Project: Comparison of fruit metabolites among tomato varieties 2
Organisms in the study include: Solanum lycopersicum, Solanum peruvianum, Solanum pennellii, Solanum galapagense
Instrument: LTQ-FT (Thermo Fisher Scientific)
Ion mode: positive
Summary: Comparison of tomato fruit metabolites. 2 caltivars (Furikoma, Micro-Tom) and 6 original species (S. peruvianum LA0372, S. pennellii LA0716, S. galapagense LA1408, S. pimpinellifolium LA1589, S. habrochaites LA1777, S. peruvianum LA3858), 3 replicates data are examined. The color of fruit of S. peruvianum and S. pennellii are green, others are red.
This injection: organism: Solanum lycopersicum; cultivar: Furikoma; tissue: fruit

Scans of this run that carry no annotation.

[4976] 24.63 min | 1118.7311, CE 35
1054.237 (100), 929.430 (41), 874.387 (53), 868.819 (40), 859.259 (73), 818.158 (32), 719.607 (28)

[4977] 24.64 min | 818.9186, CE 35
809.538 (6), 808.426 (3), 801.860 (12), 800.937 (17), 787.464 (13), 786.591 (100), 779.006 (16), 777.947 (50), 744.585 (12), 737.510 (8), 736.515 (69), 730.453 (3), 728.292 (2), 727.566 (3), 722.554 (8), 688.751 (2), 687.930 (9), 680.935 (7), 680.041 (49), 674.015 (3), 671.445 (3), 666.025 (19), 658.013 (3), 642.313 (3), 571.347 (6), 472.145 (7), 455.233 (3), 437.302 (3), 316.304 (2), 278.215 (2)

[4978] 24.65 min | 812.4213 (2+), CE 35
1224.530 (8), 1223.507 (7), 1222.556 (4), 1168.567 (3), 1167.472 (15), 1166.544 (17), 1165.534 (13), 1164.546 (4), 1068.487 (6), 1067.564 (6), 1066.694 (5), 1065.659 (2), 997.492 (2), 996.419 (4), 995.271 (3), 803.058 (7), 795.015 (13), 794.362 (8), 790.265 (2), 789.449 (32), 780.219 (2), 738.957 (4), 737.992 (100), 737.167 (88), 728.919 (5), 727.982 (3), 723.988 (13), 723.265 (10), 682.460 (2), 681.425 (43), 680.547 (41), 667.422 (11), 666.611 (12), 658.944 (2), 456.303 (2), 308.311 (3)

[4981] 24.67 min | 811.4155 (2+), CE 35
1223.579 (2), 1222.481 (7), 1221.436 (3), 1166.523 (5), 1165.468 (19), 1164.513 (11), 1066.468 (6), 1065.541 (5), 995.419 (4), 994.532 (3), 802.513 (2), 801.861 (2), 793.681 (7), 789.067 (7), 788.322 (17), 737.929 (4), 737.034 (100), 736.415 (30), 728.074 (5), 723.001 (20), 680.493 (57), 679.819 (12), 666.982 (4), 666.136 (14), 538.290 (2), 456.277 (2), 308.249 (2)

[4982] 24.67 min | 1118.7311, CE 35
1101.714 (51), 1092.668 (28), 1087.118 (100), 1075.454 (24), 1033.337 (42), 980.165 (78), 919.194 (26), 777.033 (63), 682.443 (19), 649.560 (12)

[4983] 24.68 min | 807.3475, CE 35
789.269 (80), 788.663 (3), 775.165 (100), 771.134 (5), 757.187 (97), 753.123 (4), 739.094 (16), 731.261 (11), 729.395 (3), 721.170 (8), 695.308 (7), 685.263 (3), 684.169 (15), 666.115 (9), 655.371 (2), 654.177 (3), 652.197 (10), 645.301 (8), 636.433 (5), 634.366 (7), 613.335 (5), 608.359 (4), 592.289 (2), 572.339 (3)

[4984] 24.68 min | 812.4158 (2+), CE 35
1224.619 (8), 1223.604 (8), 1222.677 (4), 1168.483 (3), 1167.468 (16), 1166.568 (14), 1165.576 (14), 1164.437 (3), 1138.715 (2), 1068.524 (5), 1067.481 (7), 1066.538 (5), 1065.502 (2), 997.455 (2), 996.508 (3), 995.570 (4), 803.055 (6), 794.569 (18), 790.065 (5), 789.340 (33), 780.153 (2), 738.540 (25), 737.864 (100), 737.055 (77), 729.096 (7), 727.951 (4), 724.595 (5), 723.709 (15), 722.807 (5), 681.414 (51), 680.526 (46), 667.904 (3), 667.162 (15), 666.159 (5), 308.238 (3)

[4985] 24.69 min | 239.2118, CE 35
230.030 (7), 223.236 (4), 222.121 (51), 221.208 (100), 211.134 (27), 210.086 (24), 204.109 (12), 203.127 (76), 202.176 (7), 198.092 (37), 195.250 (6), 193.078 (6), 191.213 (5), 182.863 (3), 180.067 (11), 179.191 (2), 167.170 (21), 165.103 (12), 161.031 (6), 154.947 (8), 153.014 (6), 151.171 (14), 139.074 (9), 132.918 (69), 131.154 (5), 95.090 (5), 90.940 (3), 89.005 (5), 77.105 (11), 72.086 (12)

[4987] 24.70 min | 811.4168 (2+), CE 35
1359.648 (2), 1223.540 (3), 1222.560 (9), 1221.623 (5), 1166.477 (6), 1165.503 (22), 1164.442 (7), 1067.558 (2), 1066.489 (7), 1065.499 (5), 995.491 (3), 994.548 (4), 802.122 (5), 794.511 (2), 793.694 (14), 788.527 (27), 737.478 (34), 736.771 (100), 728.627 (4), 727.843 (6), 722.998 (15), 681.016 (17), 680.266 (57), 666.389 (20), 308.344 (4)

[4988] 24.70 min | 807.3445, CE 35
789.169 (67), 775.160 (100), 771.159 (5), 761.307 (2), 757.207 (91), 753.256 (3), 739.116 (11), 731.203 (11), 721.253 (9), 695.325 (4), 684.230 (14), 666.208 (9), 652.185 (11), 645.199 (6), 636.212 (3), 634.226 (7), 613.221 (6), 612.457 (2), 608.348 (2)

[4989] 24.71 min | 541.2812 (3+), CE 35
737.375 (3), 736.477 (100), 680.076 (4), 525.660 (8), 509.684 (8), 497.824 (4), 491.308 (11), 482.068 (2)

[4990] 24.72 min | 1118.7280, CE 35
1100.669 (32), 1086.317 (100), 1082.232 (26), 1068.398 (55), 955.969 (44), 924.401 (61), 922.598 (18), 913.207 (15), 906.328 (21), 880.620 (56), 837.463 (24), 794.454 (14), 779.217 (57), 760.547 (37), 740.941 (47), 665.417 (47), 637.062 (17), 571.316 (37), 525.421 (54)

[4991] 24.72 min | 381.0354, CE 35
312.939 (100), 311.908 (29)

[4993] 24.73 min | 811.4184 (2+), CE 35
1223.574 (2), 1222.521 (6), 1221.661 (4), 1166.586 (6), 1165.551 (16), 1164.620 (6), 1066.520 (6), 1065.318 (4), 995.523 (3), 802.224 (4), 794.455 (3), 793.674 (9), 788.974 (7), 788.264 (10), 737.956 (4), 736.943 (100), 728.060 (5), 723.602 (3), 722.799 (11), 681.447 (3), 680.359 (49), 666.957 (5), 666.269 (13), 308.250 (3)

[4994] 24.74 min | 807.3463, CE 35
789.129 (57), 775.157 (100), 771.311 (4), 761.230 (2), 757.260 (73), 753.233 (2), 739.256 (10), 731.288 (7), 721.301 (6), 695.185 (4), 684.205 (9), 666.090 (6), 652.202 (10), 645.230 (10), 636.271 (2), 634.286 (6), 613.183 (11), 608.356 (3), 572.292 (2)

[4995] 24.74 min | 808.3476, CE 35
790.164 (47), 776.164 (100), 772.227 (3), 758.238 (54), 757.594 (11), 754.172 (2), 740.271 (6), 732.234 (6), 722.136 (6), 696.253 (3), 686.219 (2), 685.225 (10), 684.321 (2), 667.226 (7), 666.467 (2), 653.245 (9), 652.136 (2), 646.320 (10), 637.407 (2), 635.200 (5), 634.176 (2), 614.265 (10)

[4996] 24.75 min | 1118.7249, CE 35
1100.587 (23), 1086.375 (100), 1068.388 (27), 1041.426 (21), 995.551 (29), 981.627 (4), 963.375 (7), 961.078 (10), 936.313 (3), 925.518 (11), 924.087 (5), 849.004 (4), 833.073 (6), 795.665 (5), 794.716 (14), 749.981 (8), 740.883 (12), 740.206 (30), 667.700 (22), 666.430 (5), 655.580 (16), 574.137 (7)

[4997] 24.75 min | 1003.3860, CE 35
985.140 (3), 971.144 (57), 967.515 (4), 958.982 (3), 953.257 (16), 935.237 (12), 917.502 (3), 841.064 (100), 822.976 (8), 814.209 (7), 809.247 (50), 805.076 (5), 790.997 (14), 773.100 (3), 684.251 (33), 670.060 (4), 652.174 (24), 626.215 (9), 522.414 (2), 490.341 (2), 472.528 (3), 401.094 (3)

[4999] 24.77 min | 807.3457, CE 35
789.189 (29), 775.128 (100), 757.221 (45), 739.237 (7), 731.304 (3), 721.183 (4), 684.172 (10), 666.182 (3), 652.151 (8), 645.162 (19), 634.187 (3), 613.230 (24)

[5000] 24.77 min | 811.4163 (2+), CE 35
1223.558 (3), 1222.539 (9), 1221.417 (3), 1166.545 (6), 1165.514 (17), 1164.568 (9), 1067.470 (3), 1066.519 (9), 1065.660 (6), 995.479 (5), 994.377 (2), 802.159 (4), 794.017 (10), 793.222 (4), 789.088 (8), 788.372 (15), 780.481 (3), 737.484 (38), 736.775 (100), 728.163 (6), 723.487 (6), 722.729 (10), 681.120 (19), 680.243 (57), 667.126 (3), 666.369 (10), 665.725 (3), 308.160 (3)

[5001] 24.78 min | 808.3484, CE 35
790.231 (26), 776.241 (100), 775.529 (13), 772.294 (2), 758.147 (42), 740.254 (5), 732.288 (3), 722.189 (3), 696.201 (2), 685.187 (8), 667.251 (3), 653.229 (7), 652.344 (3), 646.163 (16), 645.073 (3), 635.186 (3), 614.236 (21), 613.364 (6)

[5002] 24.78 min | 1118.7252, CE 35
1101.014 (41), 1100.232 (35), 1086.577 (57), 1085.552 (100), 1084.288 (40), 1000.328 (10), 994.407 (17), 989.536 (8), 956.267 (54), 921.286 (45), 920.197 (44), 906.300 (38), 902.648 (8), 886.122 (40), 885.124 (32), 872.484 (8), 829.918 (46), 622.583 (16), 460.301 (23)

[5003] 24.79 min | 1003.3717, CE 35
971.202 (34), 959.530 (2), 953.294 (7), 949.316 (4), 935.079 (5), 865.560 (2), 853.226 (2), 851.530 (4), 841.116 (100), 833.143 (2), 823.140 (5), 814.035 (4), 809.280 (17), 805.100 (4), 793.108 (3), 790.992 (4), 785.312 (2), 778.078 (2), 773.338 (3), 764.925 (4), 741.168 (2), 736.222 (2), 684.093 (29), 669.798 (4), 652.168 (15), 634.283 (5), 626.284 (21), 603.118 (3), 477.424 (3)

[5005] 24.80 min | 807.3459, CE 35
789.234 (10), 775.208 (100), 757.157 (15), 739.244 (2), 684.146 (7), 652.280 (6), 645.224 (18), 613.212 (29), 522.118 (2)

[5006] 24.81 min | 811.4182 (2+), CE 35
1359.583 (2), 1223.495 (2), 1222.572 (7), 1221.499 (3), 1166.604 (6), 1165.531 (17), 1164.587 (12), 1067.619 (3), 1066.534 (7), 1065.399 (5), 995.437 (4), 994.444 (3), 802.027 (5), 794.561 (2), 793.641 (13), 788.555 (26), 737.493 (31), 736.717 (100), 728.530 (3), 727.829 (4), 723.481 (5), 722.807 (14), 680.967 (14), 680.214 (54), 667.023 (4), 666.217 (12), 308.313 (3)

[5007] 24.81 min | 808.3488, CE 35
790.191 (7), 776.182 (100), 758.268 (9), 757.665 (2), 740.238 (2), 685.147 (5), 653.247 (4), 646.210 (12), 645.159 (3), 614.230 (24), 613.232 (7)

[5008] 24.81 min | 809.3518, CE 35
791.272 (9), 780.413 (3), 777.273 (100), 776.243 (27), 759.325 (10), 758.510 (3), 686.092 (5), 685.126 (3), 654.342 (5), 647.124 (12), 646.129 (6), 645.007 (3), 615.293 (22), 614.235 (11), 613.192 (6)

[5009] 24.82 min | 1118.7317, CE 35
1100.747 (93), 1086.243 (63), 983.848 (44), 975.803 (30), 963.312 (35), 924.229 (66), 903.018 (41), 894.170 (53), 860.147 (100), 744.193 (97), 695.480 (35), 664.369 (22)

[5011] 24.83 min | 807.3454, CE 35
789.242 (3), 775.168 (100), 757.241 (7), 684.136 (7), 652.194 (6), 645.075 (15), 613.253 (34)

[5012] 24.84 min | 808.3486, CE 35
790.156 (4), 776.218 (100), 775.534 (18), 758.180 (7), 685.203 (5), 653.260 (5), 646.203 (13), 645.144 (3), 614.199 (28), 613.152 (8)

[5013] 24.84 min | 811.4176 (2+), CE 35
1223.521 (3), 1222.490 (7), 1221.485 (4), 1166.503 (7), 1165.499 (21), 1164.506 (8), 1067.442 (3), 1066.424 (9), 1065.504 (3), 995.359 (3), 802.102 (6), 794.525 (2), 793.703 (10), 788.543 (22), 737.475 (34), 736.794 (100), 728.496 (4), 727.841 (4), 723.032 (18), 681.362 (4), 680.481 (47), 679.850 (11), 666.583 (14), 665.909 (5), 538.272 (2), 439.061 (2), 308.149 (2)

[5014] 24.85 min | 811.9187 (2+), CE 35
1360.811 (2), 1223.544 (11), 1222.443 (10), 1167.513 (3), 1166.449 (21), 1165.550 (18), 1164.565 (8), 1067.467 (8), 1066.505 (6), 1065.369 (4), 996.517 (4), 995.668 (3), 802.783 (10), 794.539 (11), 793.794 (7), 790.035 (2), 789.028 (39), 779.291 (3), 738.027 (33), 737.362 (100), 736.757 (54), 729.032 (4), 728.112 (6), 724.035 (5), 723.367 (11), 722.760 (3), 682.030 (2), 680.920 (56), 680.160 (31), 672.461 (2), 671.635 (2), 667.369 (5), 666.735 (16), 665.922 (2), 456.400 (2), 308.322 (3)

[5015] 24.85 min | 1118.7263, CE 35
1103.045 (16), 1060.890 (100), 1034.997 (26), 1008.739 (45), 989.217 (39), 971.296 (19), 956.290 (77), 842.071 (37), 668.498 (77), 609.952 (46), 469.265 (38)

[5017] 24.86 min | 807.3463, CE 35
789.291 (3), 775.207 (100), 757.212 (6), 684.213 (6), 652.175 (5), 645.093 (14), 613.209 (28)

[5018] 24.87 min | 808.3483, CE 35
790.256 (4), 776.247 (100), 775.627 (11), 758.228 (6), 685.270 (5), 653.302 (4), 646.159 (12), 645.347 (4), 614.314 (26), 613.247 (5)

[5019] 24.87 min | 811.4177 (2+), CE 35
1223.571 (3), 1222.545 (8), 1221.546 (3), 1166.539 (5), 1165.531 (16), 1164.448 (6), 1067.467 (2), 1066.468 (5), 1065.474 (2), 995.439 (2), 802.097 (3), 794.360 (3), 793.583 (8), 789.021 (6), 788.299 (12), 737.969 (4), 736.943 (100), 727.987 (6), 723.424 (4), 722.795 (10), 680.958 (13), 680.255 (41), 666.901 (3), 666.183 (13), 308.203 (3)

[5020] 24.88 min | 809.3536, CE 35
791.273 (6), 790.297 (2), 780.426 (4), 777.250 (100), 776.213 (69), 759.281 (7), 758.258 (4), 686.204 (4), 685.162 (5), 654.233 (4), 653.398 (5), 647.183 (9), 646.227 (12), 645.267 (4), 615.227 (22), 614.235 (25), 613.119 (8)

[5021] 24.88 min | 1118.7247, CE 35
1086.456 (70), 1064.711 (34), 1032.140 (100), 922.146 (70), 870.623 (57), 833.218 (93), 827.562 (67), 784.526 (43), 760.112 (48), 749.327 (49), 610.243 (53), 485.449 (25)

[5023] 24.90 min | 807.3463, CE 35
789.188 (7), 775.223 (100), 757.267 (11), 684.183 (6), 652.226 (6), 645.136 (14), 613.210 (30)

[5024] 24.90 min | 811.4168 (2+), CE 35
1359.597 (3), 1223.670 (3), 1222.642 (7), 1221.758 (5), 1166.533 (9), 1165.463 (21), 1164.471 (7), 1066.441 (6), 1065.412 (4), 995.476 (4), 994.506 (2), 802.126 (5), 794.514 (3), 793.643 (11), 788.571 (25), 737.485 (34), 736.765 (100), 728.333 (7), 723.559 (6), 722.795 (13), 680.990 (13), 680.213 (48), 667.001 (6), 666.189 (11), 308.259 (3)
